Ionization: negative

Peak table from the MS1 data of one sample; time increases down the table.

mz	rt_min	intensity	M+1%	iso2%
100.918	17.98	2.2e1	-	-
101.941	17.98	1.5e1	-	-
130.884	17.98	1.5e1	-	-
421.769	17.98	1.5e1	-	-
170.870	17.99	5.0e1	-	-
716.626	17.99	2.5e1	-	-
335.796	17.99	2.2e1	-	-
190.880	17.99	2.2e1	-	-
654.630	17.99	1.8e1	-	-
780.532	17.99	1.3e1	-	-
218.868	18.00	5.3e1	-	-
324.761	18.00	3.8e1	-	-
299.825	18.00	2.7e1	-	-
420.792	18.00	2.7e1	-	-
724.559	18.00	2.1e1	-	-
425.688	18.00	1.8e1	-	-
508.704	18.00	1.3e1	-	-
135.900	18.01	4.0e1	-	-
145.929	18.01	3.5e1	-	-
424.777	18.01	3.2e1	-	-
230.871	18.01	1.5e1	-	-
570.697	18.02	5.3e1	-	-
174.876	18.02	4.8e1	-	-
364.792	18.02	3.6e1	-	-
137.009	18.02	3.4e1	-	-
129.879	18.02	2.4e1	-	-
408.783	18.02	2.3e1	-	-
496.701	18.02	2.1e1	-	-
254.833	18.02	2.1e1	-	-
582.697	18.02	1.8e1	-	-
184.873	18.02	1.6e1	-	-
171.876	18.02	1.4e1	-	-
453.775	18.03	3.6e1	-	-
804.539	18.03	2.0e1	-	-
800.555	18.03	1.8e1	-	-
219.863	18.03	1.6e1	-	-
114.945	18.03	1.2e1	-	-
701.603	18.03	1.1e1	-	-
641.589	18.03	9.6e0	-	-
537.705	18.04	2.9e1	-	-
